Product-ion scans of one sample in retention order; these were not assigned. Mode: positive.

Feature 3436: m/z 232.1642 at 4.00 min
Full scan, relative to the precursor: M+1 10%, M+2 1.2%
strong (>30%): 85.031

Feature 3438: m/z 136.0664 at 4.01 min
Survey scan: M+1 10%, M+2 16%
strong (>30%): 119.039 136.069
medium (5-30%): 92.029 67.033 77.014 57.892 65.020 94.048 109.055

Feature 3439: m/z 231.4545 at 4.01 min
strong (>30%): 85.032
weak (<5%): 60.082

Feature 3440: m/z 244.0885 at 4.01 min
strong (>30%): 112.052 85.030 244.090
medium (5-30%): 82.999 101.010 83.979 95.027 101.954 103.058 124.028 143.060 226.085
weak (<5%): 43.053 94.044 98.004 110.049 111.008 112.934 118.086 122.152 126.016 126.872 131.071 138.129 140.944 144.080 145.030 146.076

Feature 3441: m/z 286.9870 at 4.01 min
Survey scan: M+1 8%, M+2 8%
strong (>30%): 198.965 214.967 154.935 172.950 204.038 226.077 196.952
medium (5-30%): 83.000 98.979 147.015 176.042 177.043 205.049 53.068 56.967 104.043 107.092 112.061 113.097 117.132 120.084 122.029 126.020 127.083 128.030 128.986 132.087 133.827

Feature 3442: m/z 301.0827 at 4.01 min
strong (>30%): 170.020 126.025
medium (5-30%): 97.993 98.979 240.993 82.002 96.980 124.015 177.187 188.028 214.960

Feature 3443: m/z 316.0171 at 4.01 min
strong (>30%): 170.022 214.960 120.084 151.972 244.037 256.981
medium (5-30%): 48.055 50.012 57.070 64.019 71.090 98.983 99.987 112.924 126.025 127.078 137.860 150.069 151.110 154.933 155.054 157.203 162.918 166.081 172.953 180.884 181.162 187.089

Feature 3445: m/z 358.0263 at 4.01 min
strong (>30%): 256.972
medium (5-30%): 98.978 267.985 214.956 341.108 238.004
weak (<5%): 226.961 227.075 252.002 270.013 286.038 340.032

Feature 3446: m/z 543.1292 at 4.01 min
strong (>30%): 543.133
medium (5-30%): 412.068 256.979 98.979 187.108 200.894 339.040 379.169 401.054 483.099 521.141
weak (<5%): 177.028 180.879 184.138 185.960 188.121 197.765 239.122 242.253 245.026 249.028 251.028 252.042 256.061 256.711 258.819 259.147 262.251

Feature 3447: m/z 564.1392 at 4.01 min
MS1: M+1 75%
strong (>30%): 504.171 564.143 520.124 133.088 201.233 221.151 333.684 355.038 399.053 416.015 514.862 543.133
medium (5-30%): 148.887 150.146 150.805 156.821 158.910 169.978 184.917 246.862 297.127 297.742 299.070 306.829 330.334 334.357 338.983 342.914

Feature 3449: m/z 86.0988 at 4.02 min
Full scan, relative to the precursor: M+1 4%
strong (>30%): 41.040 44.053 43.057
medium (5-30%): 56.051 70.070 42.037 54.076 68.891 71.076 79.934 81.036
weak (<5%): 45.000 48.993 49.915 50.056 50.973 51.947 52.938 55.045 57.014 60.089 63.033 64.967 68.006 69.073 70.958 71.950 72.880

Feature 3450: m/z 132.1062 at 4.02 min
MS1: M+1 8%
strong (>30%): 44.050 43.055 41.040
medium (5-30%): 86.099

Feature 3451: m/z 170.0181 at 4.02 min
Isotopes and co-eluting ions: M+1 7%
strong (>30%): 97.993
medium (5-30%): 56.965 86.100 44.050 71.956 81.999 124.014

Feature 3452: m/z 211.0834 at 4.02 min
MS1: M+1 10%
strong (>30%): 97.994 56.966 126.025
medium (5-30%): 100.995 108.020 128.989 82.001 82.985 124.014 170.053

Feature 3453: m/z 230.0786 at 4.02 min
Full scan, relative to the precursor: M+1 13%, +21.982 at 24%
strong (>30%): 98.978
medium (5-30%): 56.966 97.994 124.050 153.029

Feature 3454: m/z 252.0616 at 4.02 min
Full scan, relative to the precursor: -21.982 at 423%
strong (>30%): 56.965 124.047 170.053 97.993 126.025
medium (5-30%): 140.045 152.041 108.013 122.029 72.964 98.979 100.993 128.989 83.979 142.056 155.120 81.997 82.982 138.096 161.079
weak (<5%): 67.979 71.958 84.962 97.002 113.991 132.045 151.095 153.017

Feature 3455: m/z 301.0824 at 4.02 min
strong (>30%): 170.016 126.025
medium (5-30%): 97.994 153.025 86.098 56.965 188.065 81.998 124.045 140.042
weak (<5%): 152.043 72.962 142.061

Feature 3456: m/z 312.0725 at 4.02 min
strong (>30%): 170.053
medium (5-30%): 198.981 56.965 124.048 126.025 140.040 188.065 230.071 72.962 98.979 216.993

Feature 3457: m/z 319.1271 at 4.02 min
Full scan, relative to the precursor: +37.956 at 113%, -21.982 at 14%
strong (>30%): 170.056 86.098 153.025 188.069 110.085 140.042 173.009 202.043 229.126 257.128
medium (5-30%): 81.999 98.992 120.086 124.047 126.027 132.084 136.010 137.049 139.074 142.023 143.048 143.977 145.082 150.124 152.040 154.037 156.021 171.025

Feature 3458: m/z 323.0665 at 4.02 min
strong (>30%): 240.995 98.978 192.001
medium (5-30%): 86.099 176.005 204.016 210.017 251.075 259.002 264.033 116.960 118.034 129.063 132.109 138.939 150.958 152.985 157.082 166.018 167.963 170.027 177.985 182.022 184.083 189.122 191.165 195.920 206.769

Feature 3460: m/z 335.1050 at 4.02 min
strong (>30%): 204.040 170.018
medium (5-30%): 147.017 186.026 126.027 176.042 97.996 67.981 56.966 174.033 160.046 160.997 86.098 172.016 188.032 222.052

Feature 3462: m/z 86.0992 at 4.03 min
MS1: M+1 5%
strong (>30%): 41.041 44.051
medium (5-30%): 43.057

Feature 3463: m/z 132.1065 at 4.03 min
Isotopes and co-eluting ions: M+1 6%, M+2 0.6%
strong (>30%): 44.051 43.056 41.040
medium (5-30%): 86.099

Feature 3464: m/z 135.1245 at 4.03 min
strong (>30%): 46.074 44.050 89.119 45.056 86.099
medium (5-30%): 43.053 41.035

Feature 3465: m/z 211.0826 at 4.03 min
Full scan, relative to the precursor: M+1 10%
strong (>30%): 56.965 97.993 108.014
medium (5-30%): 124.048 126.027 81.997 100.994 122.036 140.042 170.049 89.119
weak (<5%): 45.059 46.074 71.952 79.982 81.003 83.980 84.960 96.999 112.928 152.050

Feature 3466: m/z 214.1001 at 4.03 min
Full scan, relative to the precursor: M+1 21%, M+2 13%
strong (>30%): 86.099 82.999 111.005 168.090 56.967
medium (5-30%): 44.050 101.014 108.013 69.073 77.039 82.015 124.100 126.046 43.056 47.938 56.063 64.063 71.951 74.906 97.069 97.996 98.980 100.030 110.047 112.001 113.018 114.979 127.070

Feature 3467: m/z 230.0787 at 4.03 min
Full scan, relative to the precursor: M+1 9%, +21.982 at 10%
strong (>30%): 98.979
medium (5-30%): 56.965 108.016 54.986 153.029
weak (<5%): 124.050

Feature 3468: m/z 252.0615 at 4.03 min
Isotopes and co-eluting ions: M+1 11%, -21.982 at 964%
strong (>30%): 56.966 170.053 124.044 140.043
medium (5-30%): 98.978 108.013 97.994 122.031 142.056 152.041 126.027 72.962 81.998 83.979 84.962 100.993 138.093
weak (<5%): 82.980 96.995 125.033 128.991 153.032 188.071

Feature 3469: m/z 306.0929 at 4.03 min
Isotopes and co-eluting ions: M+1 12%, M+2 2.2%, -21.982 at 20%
strong (>30%): 174.044

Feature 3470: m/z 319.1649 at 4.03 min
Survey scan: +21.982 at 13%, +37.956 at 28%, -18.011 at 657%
strong (>30%): 174.046
medium (5-30%): 170.057 301.155 86.103 142.023 144.040 217.040 221.032 284.130

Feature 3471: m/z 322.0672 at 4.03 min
strong (>30%): 190.018 86.098
medium (5-30%): 132.106 322.070 170.057 204.040 56.966 72.962 108.014 153.022 186.018 217.038 221.032 256.030 301.152 302.168

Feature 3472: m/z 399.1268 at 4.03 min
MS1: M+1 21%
strong (>30%): 399.129 286.038
medium (5-30%): 313.139 70.067 189.134 250.107 268.034 270.041 340.047 358.066 136.064 154.912 170.055 184.954 227.094 322.151 341.147
weak (<5%): 137.048 140.891 141.956 147.962 154.069 162.044 162.826 172.948 179.063 206.038 208.038

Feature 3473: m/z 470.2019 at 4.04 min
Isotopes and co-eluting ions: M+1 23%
strong (>30%): 470.201
medium (5-30%): 357.117
weak (<5%): 411.139 452.160 339.068 348.108 404.651 64.945 224.796 227.955 282.035 321.057 328.042 340.107 341.253 399.131 413.665 429.148

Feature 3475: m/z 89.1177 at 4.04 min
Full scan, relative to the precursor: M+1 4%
strong (>30%): 43.031
medium (5-30%): 44.051
weak (<5%): 44.998 46.076

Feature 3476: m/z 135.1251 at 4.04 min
strong (>30%): 46.074 44.050 89.118 45.056
medium (5-30%): 43.053 41.036

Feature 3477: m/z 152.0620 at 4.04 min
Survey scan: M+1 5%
strong (>30%): 135.035 110.038
medium (5-30%): 152.062 43.029 107.036
weak (<5%): 80.026 82.040

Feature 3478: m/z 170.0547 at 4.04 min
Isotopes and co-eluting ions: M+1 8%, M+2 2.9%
strong (>30%): 56.965 135.035 83.063 110.038 68.051 97.996
medium (5-30%): 96.076 124.095 40.971 70.067 81.996 108.014 111.090 115.062 43.058 54.986 56.051 59.977 65.968 66.987 71.951 75.031 81.002 83.983 84.965 90.034 93.059 95.021

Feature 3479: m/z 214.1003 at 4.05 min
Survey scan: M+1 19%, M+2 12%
strong (>30%): 168.094 82.999 86.098 111.007
medium (5-30%): 56.966 186.104 43.054 69.073 113.013 124.101 126.043 154.042 179.061 196.087 41.038 44.050 55.040 67.050 71.957 83.980 98.979 101.017 107.028 108.016 110.013 112.907 125.047 127.026

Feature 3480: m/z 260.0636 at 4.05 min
strong (>30%): 98.978

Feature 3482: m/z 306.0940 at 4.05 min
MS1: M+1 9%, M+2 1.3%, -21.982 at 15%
strong (>30%): 174.046

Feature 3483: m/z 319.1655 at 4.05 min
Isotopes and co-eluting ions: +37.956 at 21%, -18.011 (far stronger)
strong (>30%): 174.044

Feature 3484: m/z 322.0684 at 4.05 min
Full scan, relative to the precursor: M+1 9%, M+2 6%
strong (>30%): 190.020 86.099 170.053 322.065
medium (5-30%): 132.106 56.965 133.106 145.001 153.029 226.013 236.102 238.024 254.007 302.155 304.186

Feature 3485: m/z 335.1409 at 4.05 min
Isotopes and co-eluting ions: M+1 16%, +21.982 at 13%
strong (>30%): 204.040
medium (5-30%): 147.018 176.046 186.026 56.965 170.057 67.983 160.050 172.012 222.057
weak (<5%): 86.099 190.018

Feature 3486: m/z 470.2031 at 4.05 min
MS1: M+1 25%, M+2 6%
strong (>30%): 470.207
weak (<5%): 357.112 339.112 204.040 256.030 413.671 147.015 152.062 176.052 186.028 228.036 251.273 254.003 337.123 338.101 348.113 404.656 429.148 452.154

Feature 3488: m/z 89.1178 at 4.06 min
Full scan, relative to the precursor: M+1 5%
strong (>30%): 43.032
medium (5-30%): 46.075 44.060
weak (<5%): 45.056 72.083

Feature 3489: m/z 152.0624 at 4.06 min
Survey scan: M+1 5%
strong (>30%): 135.035 110.036
medium (5-30%): 152.059 43.029 82.043 80.026 107.039
weak (<5%): 55.031

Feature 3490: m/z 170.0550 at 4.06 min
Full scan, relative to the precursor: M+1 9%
strong (>30%): 56.965 135.033
medium (5-30%): 110.042 53.018 54.987 68.053 80.026 81.998 83.060 96.067 108.017 115.060 124.086 131.932 40.970 45.012 56.048 59.043 70.064 71.954 79.052 81.006 93.059 95.052 96.994 98.003 105.996 109.079

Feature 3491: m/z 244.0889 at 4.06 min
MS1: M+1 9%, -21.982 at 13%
strong (>30%): 112.055 226.073 244.087 101.012 82.999
medium (5-30%): 56.965 69.073 101.957 112.922 143.036 85.079 93.062 110.983 124.028 125.927 140.926 148.037 152.060 153.024 158.995 170.976 174.931 185.003 196.099 204.008 216.141 160.096 161.111

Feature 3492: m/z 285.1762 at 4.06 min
strong (>30%): 152.060 153.064
medium (5-30%): 136.036 135.036

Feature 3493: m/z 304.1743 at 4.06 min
strong (>30%): 170.056 152.064 153.064 173.073
medium (5-30%): 56.966 127.067 156.044 188.065 84.962 124.050 143.063 287.147 72.081 72.966 83.972 89.116 113.066 135.035 136.038 140.042 142.056 154.034 155.044 171.035 184.045 286.159
weak (<5%): 119.070 128.048

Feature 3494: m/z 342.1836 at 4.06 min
strong (>30%): 170.055 301.157
medium (5-30%): 153.025 188.067 283.143 284.123 319.163 56.965 86.098
weak (<5%): 140.045 124.047

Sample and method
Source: Homo sapiens
Acquired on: ABI Sciex 6600 TripleTOF
Material: breast cancer cells
Genotype: wild type
Strain: MCF-7
This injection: chromatography: Reversed phase; ACQUITY UPLC BEH Amide (100 x 2.1mm,1.7um)
Title: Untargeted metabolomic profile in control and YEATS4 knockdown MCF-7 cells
